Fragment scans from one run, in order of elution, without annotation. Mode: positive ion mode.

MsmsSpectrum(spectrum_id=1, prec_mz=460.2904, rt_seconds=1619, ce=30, peak_list=[(88.1118,100),(102.1270,81),(119.0861,99),(126.8384,54),(388.2284,63)])

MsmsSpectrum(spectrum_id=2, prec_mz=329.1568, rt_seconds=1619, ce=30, peak_list=[(175.5782,100),(217.9391,90)])

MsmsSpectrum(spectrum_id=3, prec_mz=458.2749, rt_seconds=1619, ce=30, peak_list=[(73.9438,60),(88.1119,100),(123.0423,64),(180.9470,62),(206.8155,64),(277.2530,65)])

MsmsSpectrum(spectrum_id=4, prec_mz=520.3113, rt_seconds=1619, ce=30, peak_list=[(88.1120,100),(123.0804,79),(157.0842,57),(510.1473,59)])

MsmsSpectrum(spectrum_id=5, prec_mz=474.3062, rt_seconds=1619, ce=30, peak_list=[(59.0601,53),(88.1118,100),(101.6766,35),(149.0210,33),(152.2361,33)])

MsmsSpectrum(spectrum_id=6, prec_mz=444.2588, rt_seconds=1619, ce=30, peak_list=[(54.7910,38),(67.0445,38),(88.1121,100),(102.4575,38),(122.4985,44),(190.4756,37),(235.5296,42)])

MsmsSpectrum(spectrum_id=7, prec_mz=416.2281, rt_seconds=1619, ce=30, peak_list=[(50.9545,47),(88.1120,100),(100.0858,52),(109.0725,49),(111.9885,47),(143.0860,47),(299.1355,44)])

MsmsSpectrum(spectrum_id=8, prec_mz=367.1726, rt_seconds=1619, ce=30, peak_list=[(51.5730,66),(107.4065,83),(124.1388,65),(148.3147,82),(179.0479,54),(367.1697,100)])

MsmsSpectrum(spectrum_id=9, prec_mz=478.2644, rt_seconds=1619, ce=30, peak_list=[(59.0603,67),(97.0648,100),(115.0752,70),(164.1356,58),(377.1938,53),(437.2418,55)])

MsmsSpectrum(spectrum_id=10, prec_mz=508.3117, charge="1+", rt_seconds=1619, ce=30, peak_list=[(75.9771,70),(88.1117,100),(150.9758,76),(177.9539,78)])

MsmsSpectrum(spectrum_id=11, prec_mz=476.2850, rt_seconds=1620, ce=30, peak_list=[(59.0600,100),(80.9026,61),(99.0434,72),(118.9291,57),(136.8383,59),(194.7699,59),(327.9486,64)])

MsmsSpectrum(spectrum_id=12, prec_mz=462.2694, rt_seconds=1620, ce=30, peak_list=[(88.1120,100),(99.0439,57),(298.0750,37)])

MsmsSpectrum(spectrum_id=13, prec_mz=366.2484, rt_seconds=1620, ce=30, peak_list=[(65.7457,87),(70.8680,87),(75.3355,81),(77.9660,86),(150.0918,100),(174.4644,76),(261.8757,79)])

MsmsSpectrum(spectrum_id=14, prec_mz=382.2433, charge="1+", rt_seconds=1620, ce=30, peak_list=[(88.1123,73),(134.8478,100),(230.8666,92),(333.2816,88)])

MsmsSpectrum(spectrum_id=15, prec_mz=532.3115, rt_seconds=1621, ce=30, peak_list=[(59.0603,100),(88.1121,100),(430.4409,56),(522.3843,74)])

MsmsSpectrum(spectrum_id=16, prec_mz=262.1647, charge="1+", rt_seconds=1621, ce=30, peak_list=[(99.0806,62),(104.9923,100),(105.8711,45),(126.1205,54),(169.0859,76)])

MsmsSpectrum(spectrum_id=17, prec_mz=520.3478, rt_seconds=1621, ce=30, peak_list=[(63.8041,47),(87.4607,42),(88.1120,100),(320.7174,48),(320.7737,48)])

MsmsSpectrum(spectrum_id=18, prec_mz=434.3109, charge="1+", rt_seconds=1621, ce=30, peak_list=[(59.0603,51),(74.0963,44),(88.1121,100),(97.0646,44),(123.0810,41),(169.0859,52),(277.9755,34)])

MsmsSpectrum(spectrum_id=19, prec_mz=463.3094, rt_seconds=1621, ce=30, peak_list=[(59.0604,100),(123.0804,53),(131.4592,40),(143.6169,49),(148.5420,42),(283.7040,38)])

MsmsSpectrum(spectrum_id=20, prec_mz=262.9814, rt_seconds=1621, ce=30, peak_list=[(99.0804,31),(104.9923,100),(169.0851,43)])

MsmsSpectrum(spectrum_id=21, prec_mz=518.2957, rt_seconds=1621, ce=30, peak_list=[(88.1125,83),(102.1278,100),(295.7520,95),(511.5646,86)])

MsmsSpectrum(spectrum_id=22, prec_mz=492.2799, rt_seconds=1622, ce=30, peak_list=[(59.0605,92),(74.0965,57),(88.1120,100),(99.0436,54),(104.8493,48),(115.0757,63),(362.8587,62),(407.9409,55)])

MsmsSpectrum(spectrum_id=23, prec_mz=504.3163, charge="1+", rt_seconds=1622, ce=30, peak_list=[(59.0602,48),(88.1117,100),(123.0794,41),(470.6832,44),(493.5192,48)])

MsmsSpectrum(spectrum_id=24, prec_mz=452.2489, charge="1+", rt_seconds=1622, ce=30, peak_list=[(59.0603,100),(67.6543,74),(80.2230,75),(97.0647,96),(98.7944,84),(211.1095,84)])

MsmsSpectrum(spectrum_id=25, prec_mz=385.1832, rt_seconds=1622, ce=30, peak_list=[(59.0603,52),(88.1121,88),(97.0648,100),(109.0647,88),(123.0416,88),(137.0575,54),(177.8518,56),(194.2101,56),(255.1176,68),(341.8089,55)])

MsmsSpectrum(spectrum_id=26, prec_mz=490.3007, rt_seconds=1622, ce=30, peak_list=[(59.0602,59),(86.1060,38),(88.1121,100),(97.0650,50),(296.3040,33)])

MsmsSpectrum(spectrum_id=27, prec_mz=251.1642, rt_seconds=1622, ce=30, peak_list=[(82.0391,93),(89.9774,100),(165.8977,84),(201.9682,93)])

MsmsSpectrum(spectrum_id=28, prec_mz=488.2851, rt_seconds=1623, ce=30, peak_list=[(76.1585,45),(88.1120,100),(119.8957,43),(208.1083,47),(219.2836,43)])

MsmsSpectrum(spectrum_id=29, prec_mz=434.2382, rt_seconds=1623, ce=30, peak_list=[(51.0785,35),(74.0965,40),(88.1121,100),(99.0444,39),(148.1365,37)])

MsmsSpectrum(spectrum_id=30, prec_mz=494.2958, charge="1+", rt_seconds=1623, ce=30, peak_list=[(59.0605,100),(61.2855,52),(111.6960,54),(127.9895,50),(185.1961,54)])

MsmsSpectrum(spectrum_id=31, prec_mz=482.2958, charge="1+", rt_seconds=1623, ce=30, peak_list=[(135.0423,88),(141.0054,95),(159.8500,87),(215.0602,100)])

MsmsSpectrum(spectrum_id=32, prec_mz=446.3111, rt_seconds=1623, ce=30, peak_list=[(67.8063,22),(88.1123,100),(99.0442,31),(289.1035,25)])

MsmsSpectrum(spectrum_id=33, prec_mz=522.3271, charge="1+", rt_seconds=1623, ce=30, peak_list=[(92.3229,90),(99.0440,100),(119.3180,84),(498.6161,91),(517.8295,82)])

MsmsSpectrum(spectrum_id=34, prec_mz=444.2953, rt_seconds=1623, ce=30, peak_list=[(88.1120,100),(123.0799,41),(138.0081,36),(315.9711,38)])

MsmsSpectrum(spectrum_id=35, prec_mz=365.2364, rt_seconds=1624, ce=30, peak_list=[(50.9057,93),(58.5144,83),(115.2778,89),(177.9407,100),(190.2930,89)])

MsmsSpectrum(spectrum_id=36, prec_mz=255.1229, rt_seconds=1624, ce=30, peak_list=[(50.1528,76),(62.6158,99),(73.6980,87),(82.8358,98),(111.4725,81),(120.2876,76),(123.0802,100),(255.1207,96)])

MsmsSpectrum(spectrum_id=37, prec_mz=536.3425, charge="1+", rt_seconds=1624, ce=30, peak_list=[(88.1112,100),(108.1467,92),(163.0966,79),(197.0604,90),(213.8336,89),(242.7356,84),(269.9483,80)])

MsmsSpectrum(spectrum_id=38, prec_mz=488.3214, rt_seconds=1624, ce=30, peak_list=[(59.0604,75),(62.9238,44),(88.1120,100),(406.7365,51)])

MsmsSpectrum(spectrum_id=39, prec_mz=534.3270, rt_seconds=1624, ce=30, peak_list=[(59.0605,100),(88.1122,69),(142.9850,76),(330.2251,85)])

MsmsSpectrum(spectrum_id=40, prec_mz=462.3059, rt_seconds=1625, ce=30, peak_list=[(50.9099,36),(59.0603,54),(88.1120,100),(97.0649,65),(107.9596,36),(169.0855,42)])

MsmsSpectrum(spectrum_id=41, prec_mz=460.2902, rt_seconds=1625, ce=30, peak_list=[(88.1121,100),(96.0996,33),(119.0854,44),(122.0145,39),(257.9585,39),(363.8071,34),(392.2097,33)])

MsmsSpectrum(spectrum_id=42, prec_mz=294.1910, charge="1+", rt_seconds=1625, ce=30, peak_list=[(50.9987,95),(58.1615,83),(61.1211,82),(64.7713,100),(143.0015,86)])

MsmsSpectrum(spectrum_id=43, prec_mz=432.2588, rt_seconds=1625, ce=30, peak_list=[(55.8531,26),(58.5146,28),(59.0605,35),(75.9075,32),(88.1120,100)])

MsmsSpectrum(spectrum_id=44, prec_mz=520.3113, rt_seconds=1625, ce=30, peak_list=[(88.1120,100),(97.0644,85),(116.1482,61),(123.0806,77),(315.3554,59)])

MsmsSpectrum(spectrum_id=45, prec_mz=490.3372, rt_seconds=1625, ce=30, peak_list=[(59.0603,34),(88.1118,100),(99.0439,51),(123.0802,37),(466.2914,38)])

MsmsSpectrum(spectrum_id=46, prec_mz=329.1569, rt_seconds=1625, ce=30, peak_list=[(51.3401,70),(55.1462,64),(101.5460,70),(103.1604,75),(106.8076,72),(113.0600,100),(174.4396,80),(178.6649,74),(183.0623,65),(329.1539,94)])

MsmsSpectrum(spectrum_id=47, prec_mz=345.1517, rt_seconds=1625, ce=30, peak_list=[(50.6510,56),(55.5440,58),(59.0607,75),(78.2048,58),(88.1120,72),(104.9926,100),(110.2017,72)])

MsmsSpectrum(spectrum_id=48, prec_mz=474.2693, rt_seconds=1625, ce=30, peak_list=[(59.0602,81),(88.1119,100),(102.1276,41),(120.0356,40),(202.9202,37),(205.0997,42)])

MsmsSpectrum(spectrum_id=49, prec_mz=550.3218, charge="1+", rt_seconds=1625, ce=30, peak_list=[(72.8112,85),(76.8961,85),(99.0441,100),(101.2411,87),(122.4396,77),(150.2468,83)])

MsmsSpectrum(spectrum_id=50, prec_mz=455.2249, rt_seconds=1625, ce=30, peak_list=[(51.5384,44),(59.0602,100),(178.7330,54),(194.3716,46)])

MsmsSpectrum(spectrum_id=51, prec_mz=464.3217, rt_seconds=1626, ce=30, peak_list=[(58.3686,80),(63.4830,88),(97.0648,76),(115.7092,100),(444.0380,78)])

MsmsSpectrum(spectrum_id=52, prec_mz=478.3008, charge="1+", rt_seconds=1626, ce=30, peak_list=[(59.0605,100),(75.0593,76),(106.0978,74),(113.0590,81),(170.1965,87),(312.8870,80)])

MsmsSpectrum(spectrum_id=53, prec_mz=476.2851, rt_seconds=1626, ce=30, peak_list=[(59.0602,100),(88.1121,81),(114.9095,76),(363.8944,80)])

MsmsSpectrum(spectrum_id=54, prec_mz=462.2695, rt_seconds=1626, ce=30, peak_list=[(88.1116,96),(97.0641,94),(102.1280,100),(189.9810,58)])

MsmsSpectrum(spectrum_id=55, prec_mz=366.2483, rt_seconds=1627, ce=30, peak_list=[(53.0150,70),(123.0810,75),(179.1150,100),(292.8398,76)])

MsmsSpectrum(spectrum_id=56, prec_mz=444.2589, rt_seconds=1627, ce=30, peak_list=[(53.9665,96),(81.9309,99),(98.1282,92),(117.8389,100)])

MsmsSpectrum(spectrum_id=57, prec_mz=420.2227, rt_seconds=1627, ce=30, peak_list=[(88.1119,99),(97.0648,100),(103.9666,79),(268.9313,85),(369.8658,79)])

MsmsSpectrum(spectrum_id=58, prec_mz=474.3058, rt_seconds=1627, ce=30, peak_list=[(51.9646,36),(52.0786,36),(63.0180,33),(70.0593,34),(88.1121,100),(123.0797,41),(170.8622,37),(372.7083,39),(381.6768,36)])

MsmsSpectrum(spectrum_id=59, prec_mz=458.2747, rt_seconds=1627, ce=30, peak_list=[(88.1118,100),(92.9578,55),(219.2765,53),(419.6514,62)])

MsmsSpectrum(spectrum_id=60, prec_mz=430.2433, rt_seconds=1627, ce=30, peak_list=[(53.0228,42),(67.0834,34),(88.1121,100),(251.1994,35)])

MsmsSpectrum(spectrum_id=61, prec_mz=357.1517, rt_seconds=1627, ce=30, peak_list=[(114.3971,83),(123.0419,94),(180.9233,100),(285.6058,97)])

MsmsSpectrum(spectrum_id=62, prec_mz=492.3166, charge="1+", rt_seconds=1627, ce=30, peak_list=[(75.0196,70),(83.1153,71),(97.0646,100),(99.0441,78),(123.0800,70),(169.0859,79),(251.8698,73),(269.8475,66)])

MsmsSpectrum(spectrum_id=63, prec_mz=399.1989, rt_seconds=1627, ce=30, peak_list=[(64.9059,78),(66.1123,100),(198.6236,73)])

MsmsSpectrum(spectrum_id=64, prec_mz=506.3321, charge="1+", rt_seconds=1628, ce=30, peak_list=[(88.1121,100),(111.7313,33),(285.7759,32)])

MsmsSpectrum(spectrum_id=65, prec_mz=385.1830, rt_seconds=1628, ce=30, peak_list=[(53.9332,66),(87.9941,63),(88.1121,84),(97.0649,97),(106.0702,66),(109.0650,100),(183.0640,73)])

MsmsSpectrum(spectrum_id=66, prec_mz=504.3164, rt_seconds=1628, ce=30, peak_list=[(88.1119,100),(89.9220,39),(162.0835,34),(500.4048,40)])

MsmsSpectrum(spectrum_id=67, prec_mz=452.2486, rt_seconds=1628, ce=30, peak_list=[(72.4770,86),(98.0141,87),(103.5321,100),(413.7388,98)])

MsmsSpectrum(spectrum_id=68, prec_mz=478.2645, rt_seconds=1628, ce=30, peak_list=[(88.1120,77),(97.0649,100),(101.0595,76),(107.9620,66),(197.9795,72),(347.9466,71),(476.4158,73)])

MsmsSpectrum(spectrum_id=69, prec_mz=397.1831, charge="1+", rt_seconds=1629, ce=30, peak_list=[(104.9380,94),(169.1291,90),(187.9061,89),(209.0788,100),(278.7935,100)])

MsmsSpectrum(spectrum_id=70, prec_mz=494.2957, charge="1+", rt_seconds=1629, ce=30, peak_list=[(59.0603,85),(63.9275,61),(74.0963,66),(86.9952,50),(89.0799,53),(97.0648,100),(162.8587,57)])

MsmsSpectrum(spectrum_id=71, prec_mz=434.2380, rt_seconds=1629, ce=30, peak_list=[(74.0962,92),(88.1118,100),(97.0644,46),(99.0443,50),(101.0594,49)])

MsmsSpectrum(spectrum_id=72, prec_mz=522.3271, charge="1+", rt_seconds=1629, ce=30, peak_list=[(88.1122,100),(113.0590,63),(195.1490,64),(272.1181,72),(391.9832,61),(506.6641,65)])

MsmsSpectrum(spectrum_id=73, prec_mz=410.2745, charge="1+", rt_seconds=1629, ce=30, peak_list=[(50.5170,99),(60.0568,92),(106.9403,100),(214.0973,93)])

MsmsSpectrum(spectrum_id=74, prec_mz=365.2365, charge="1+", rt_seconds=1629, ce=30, peak_list=[(56.0326,65),(59.0602,100),(83.0857,72),(221.0066,64),(237.1165,66),(252.8555,67),(316.2899,62)])

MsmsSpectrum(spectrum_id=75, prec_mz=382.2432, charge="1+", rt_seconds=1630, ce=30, peak_list=[(50.4792,94),(59.5152,100),(75.3324,91),(83.6893,93),(96.4566,88),(120.6858,98),(162.8932,99),(179.8299,95)])

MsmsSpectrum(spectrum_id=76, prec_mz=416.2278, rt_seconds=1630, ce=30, peak_list=[(59.0603,56),(74.0968,61),(77.1094,41),(88.1119,100),(99.0443,60),(229.9583,55)])

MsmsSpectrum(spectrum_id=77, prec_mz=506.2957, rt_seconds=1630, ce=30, peak_list=[(88.1120,100),(97.0644,42),(107.6414,24),(136.3333,25),(183.3103,24),(195.5649,27),(222.3805,23),(380.7808,24)])

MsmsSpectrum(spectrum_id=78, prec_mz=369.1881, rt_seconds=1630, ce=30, peak_list=[(52.4047,74),(56.6395,84),(59.3952,79),(89.6386,80),(113.0593,91),(118.8811,70),(347.6488,71),(369.1869,100)])

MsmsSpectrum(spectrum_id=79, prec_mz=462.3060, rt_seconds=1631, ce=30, peak_list=[(57.9250,44),(59.0604,65),(78.8772,40),(88.1118,100),(97.0648,62),(99.0439,60),(162.7988,40),(240.8949,42),(393.8452,40)])

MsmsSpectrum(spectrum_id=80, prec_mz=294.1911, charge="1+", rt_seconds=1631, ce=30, peak_list=[(104.9614,90),(156.0934,100),(165.9638,74),(183.8500,78)])

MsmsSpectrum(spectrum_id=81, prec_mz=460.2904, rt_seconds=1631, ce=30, peak_list=[(52.3494,62),(59.0603,98),(99.0438,62),(110.4080,52),(119.0855,100),(126.7862,70),(130.7440,58)])

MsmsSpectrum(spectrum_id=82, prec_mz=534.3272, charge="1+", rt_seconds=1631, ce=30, peak_list=[(59.0603,100),(88.1125,47),(97.0649,49),(123.0797,45),(142.0897,39),(162.1100,48),(314.0209,42),(429.0281,42),(457.2305,46)])

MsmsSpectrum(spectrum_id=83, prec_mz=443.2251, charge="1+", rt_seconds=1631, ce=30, peak_list=[(59.0603,100),(62.0850,75),(69.0661,76),(120.1138,76),(326.6669,98)])

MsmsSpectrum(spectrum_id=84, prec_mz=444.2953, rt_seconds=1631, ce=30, peak_list=[(58.6579,42),(59.0604,40),(88.1121,100),(111.3075,39),(142.5159,51),(326.1886,46)])

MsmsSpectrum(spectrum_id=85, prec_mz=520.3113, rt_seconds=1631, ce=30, peak_list=[(76.9084,62),(88.1121,100),(99.0445,66),(102.1266,81),(147.1198,66),(380.2141,69),(407.1196,69)])

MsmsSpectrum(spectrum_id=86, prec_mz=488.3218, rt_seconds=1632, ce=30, peak_list=[(88.1120,100),(97.0641,58),(210.1013,39),(225.2788,35),(354.9449,38),(482.3599,34)])

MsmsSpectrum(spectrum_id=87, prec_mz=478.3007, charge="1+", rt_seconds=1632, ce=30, peak_list=[(59.0603,100),(88.1121,85),(99.0442,59),(124.8626,45)])

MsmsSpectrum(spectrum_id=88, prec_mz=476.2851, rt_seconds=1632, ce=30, peak_list=[(59.0603,100),(88.1122,69),(95.9242,45),(454.0878,48)])

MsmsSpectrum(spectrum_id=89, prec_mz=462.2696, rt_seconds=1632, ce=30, peak_list=[(72.0595,42),(88.1119,100),(97.0649,67),(102.1272,49),(280.7042,43)])

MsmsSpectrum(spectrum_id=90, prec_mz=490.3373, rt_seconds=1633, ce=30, peak_list=[(59.0604,52),(74.0965,50),(88.1122,100),(90.0331,36),(115.9532,32),(123.0801,44),(139.8677,39),(144.9108,35),(426.8918,38),(429.3486,33)])

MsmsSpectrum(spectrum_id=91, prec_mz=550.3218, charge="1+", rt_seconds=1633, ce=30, peak_list=[(91.0094,61),(101.0596,100),(187.8657,74),(237.8352,74),(359.7072,83)])

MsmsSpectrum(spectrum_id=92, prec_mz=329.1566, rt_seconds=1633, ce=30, peak_list=[(60.5240,74),(68.4562,59),(103.1596,58),(269.2834,60),(329.1570,100)])

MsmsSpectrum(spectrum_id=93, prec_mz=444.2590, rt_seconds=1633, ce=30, peak_list=[(85.2708,64),(88.1118,100),(92.8053,67),(134.7230,66),(151.0531,59),(151.5533,65),(166.0309,71)])

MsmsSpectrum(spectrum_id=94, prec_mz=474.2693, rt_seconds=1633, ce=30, peak_list=[(88.1118,100),(102.1275,47),(103.0388,44),(259.8922,45)])

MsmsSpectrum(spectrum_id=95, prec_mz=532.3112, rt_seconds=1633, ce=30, peak_list=[(59.0602,71),(88.1120,100),(439.9879,60),(505.0051,63)])

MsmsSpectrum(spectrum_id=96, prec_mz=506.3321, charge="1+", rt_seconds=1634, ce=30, peak_list=[(88.1121,100),(90.8979,29),(97.0649,48),(99.0440,64),(101.0593,31),(123.0806,34),(253.3053,35),(313.1749,33)])

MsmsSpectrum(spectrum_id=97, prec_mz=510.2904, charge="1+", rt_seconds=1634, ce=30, peak_list=[(59.0604,90),(413.2228,92),(447.9014,93),(505.8173,100)])

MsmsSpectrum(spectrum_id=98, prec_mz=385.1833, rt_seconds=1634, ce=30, peak_list=[(56.9495,45),(88.1120,65),(97.0647,60),(109.0647,100),(210.0748,45),(255.1196,48),(314.7028,40)])

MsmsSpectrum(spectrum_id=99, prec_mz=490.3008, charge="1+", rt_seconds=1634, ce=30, peak_list=[(59.0603,46),(88.1121,100),(123.0812,49),(169.0851,50)])

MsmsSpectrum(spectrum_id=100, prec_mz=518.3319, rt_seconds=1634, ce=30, peak_list=[(88.1120,100),(137.5215,61),(279.8425,63)])

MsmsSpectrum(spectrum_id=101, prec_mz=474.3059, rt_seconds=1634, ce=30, peak_list=[(53.3017,75),(79.3325,64),(88.1119,100),(93.3442,72),(148.4402,61),(175.3944,74),(208.2686,78),(450.4359,76)])

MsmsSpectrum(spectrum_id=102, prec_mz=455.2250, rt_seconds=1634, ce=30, peak_list=[(52.3177,100),(53.5250,84),(124.6701,96),(125.6978,90),(333.7602,94)])

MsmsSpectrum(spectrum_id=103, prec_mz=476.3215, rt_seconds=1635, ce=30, peak_list=[(59.0606,100),(88.1115,76),(97.0645,66),(123.0806,94),(263.2847,61)])

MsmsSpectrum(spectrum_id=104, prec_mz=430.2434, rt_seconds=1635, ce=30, peak_list=[(88.1123,100),(151.9373,35),(152.9172,38),(206.8766,36)])

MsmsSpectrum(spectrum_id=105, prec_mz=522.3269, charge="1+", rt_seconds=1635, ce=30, peak_list=[(59.0602,64),(88.1115,96),(97.0647,100),(99.0439,87),(113.0593,63),(123.0809,70),(166.1509,56)])

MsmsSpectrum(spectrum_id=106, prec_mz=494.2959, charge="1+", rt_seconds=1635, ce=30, peak_list=[(59.0604,100),(82.8806,98),(101.0180,83),(468.2540,82)])

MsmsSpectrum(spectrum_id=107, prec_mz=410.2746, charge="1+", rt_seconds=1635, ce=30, peak_list=[(95.1328,78),(97.0644,100),(103.0239,78),(168.8173,88),(381.7198,71)])

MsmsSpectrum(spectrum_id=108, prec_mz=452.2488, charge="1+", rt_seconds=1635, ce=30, peak_list=[(71.3432,92),(71.8915,79),(99.0431,100),(101.0594,91),(400.5814,87)])

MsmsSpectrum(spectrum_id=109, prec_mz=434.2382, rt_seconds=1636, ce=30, peak_list=[(74.0964,100),(88.1122,93),(97.0645,99)])

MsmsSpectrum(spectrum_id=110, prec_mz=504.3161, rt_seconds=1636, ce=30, peak_list=[(53.9098,44),(88.1120,100),(97.0650,60),(109.0651,48),(123.0807,66),(153.1705,48),(207.9456,54),(302.2578,42),(339.9976,44),(364.4450,49)])

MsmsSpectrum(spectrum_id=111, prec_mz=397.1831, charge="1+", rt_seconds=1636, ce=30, peak_list=[(96.1241,80),(97.0647,100),(198.1210,77),(200.9798,78),(220.8100,79)])

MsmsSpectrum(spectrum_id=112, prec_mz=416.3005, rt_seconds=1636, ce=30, peak_list=[(56.0327,47),(60.0637,52),(88.1120,100),(103.8956,40),(326.3493,46),(332.0169,50)])

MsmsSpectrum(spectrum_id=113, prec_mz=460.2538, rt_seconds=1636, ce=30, peak_list=[(58.0491,34),(72.9705,33),(88.1119,100),(119.0855,58)])

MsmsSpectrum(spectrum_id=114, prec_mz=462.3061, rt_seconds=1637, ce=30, peak_list=[(88.1118,100),(95.0860,39),(99.0439,41),(102.1274,55),(145.1506,34)])

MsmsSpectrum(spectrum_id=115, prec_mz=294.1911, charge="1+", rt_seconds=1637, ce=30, peak_list=[(107.8643,100),(110.6953,87)])

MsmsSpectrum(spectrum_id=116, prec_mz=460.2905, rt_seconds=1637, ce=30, peak_list=[(59.0604,62),(68.0839,46),(71.0591,53),(88.1121,100),(109.9820,45),(119.0859,63)])

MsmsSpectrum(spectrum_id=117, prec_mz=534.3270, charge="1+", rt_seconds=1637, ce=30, peak_list=[(59.0603,100),(409.0337,66),(478.7197,60),(490.5847,63)])

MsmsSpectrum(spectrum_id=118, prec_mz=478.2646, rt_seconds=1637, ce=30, peak_list=[(63.0034,92),(99.0444,84),(113.0593,100),(187.8933,82),(345.7723,94),(418.1216,86)])

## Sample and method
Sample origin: Caenorhabditis elegans
Mass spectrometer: Thermo Orbitrap ID-X Tribrid
Medium: NGM plates with OP50, 51 mM NaCl
Genotype: osm-8(dr170) mutant
Time: day 1 adult
Method: positive mode lipidomics, C18
Material: whole worms (day 1 adults)
Sample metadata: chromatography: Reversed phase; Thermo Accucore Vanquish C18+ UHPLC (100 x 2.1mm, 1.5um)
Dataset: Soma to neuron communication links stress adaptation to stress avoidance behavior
